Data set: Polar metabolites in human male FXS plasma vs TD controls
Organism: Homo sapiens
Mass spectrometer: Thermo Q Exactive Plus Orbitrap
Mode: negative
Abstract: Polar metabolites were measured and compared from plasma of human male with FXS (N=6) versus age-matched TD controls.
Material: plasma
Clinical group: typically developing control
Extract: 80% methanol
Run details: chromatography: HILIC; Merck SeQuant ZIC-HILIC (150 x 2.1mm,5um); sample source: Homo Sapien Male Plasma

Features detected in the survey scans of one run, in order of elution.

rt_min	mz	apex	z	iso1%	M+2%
7.70	257.819	5.8e5	-	-	-
7.72	143.034	8.1e5	-	-	-
7.72	91.029	5.5e5	-	-	-
7.72	275.000	2.1e5	-	-	-
7.72	96.008	1.6e5	-	-	-
7.72	78.973	1.0e5	-	-	-
7.72	257.034	8.7e4	-	-	-
7.73	239.023	2.0e5	-	-	-
7.74	123.901	1.5e5	-	-	-
7.74	199.062	1.2e5	-	-	-
7.74	74.992	1.2e5	-	-	-
7.74	233.043	1.0e5	-	-	-
7.74	370.988	9.6e4	-	-	-
7.77	212.021	2.0e5	-	-	-
7.77	94.992	1.3e5	-	-	-
7.79	97.028	4.7e5	-	-	-
7.79	154.053	2.3e5	-	-	-
7.79	118.045	1.1e5	-	-	-
7.79	157.086	1.1e5	-	-	-
7.79	200.053	9.5e4	-	-	-
7.79	259.091	7.8e4	-	-	-
7.82	141.018	3.3e5	-	-	-
7.82	215.043	2.9e5	-	-	-
7.82	308.099	2.7e5	-	-	-
7.82	160.061	2.7e5	-	-	-
7.82	72.008	2.1e5	-	-	-
7.82	292.017	1.8e5	-	-	-
7.82	156.056	1.6e5	-	-	-
7.82	295.102	1.5e5	1	10	-
7.82	97.039	1.4e5	-	-	-
7.82	332.118	1.4e5	-	-	-
7.82	143.070	1.4e5	-	-	-
7.82	178.061	1.1e5	-	-	-
7.82	182.046	8.5e4	-	-	-
7.84	133.051	6.9e5	-	-	-
7.84	110.071	6.4e5	-	-	-
7.84	205.072	3.1e5	-	-	-
7.84	190.073	3.1e5	-	-	-
7.84	146.035	2.8e5	-	-	-
7.84	99.019	2.1e5	-	-	-
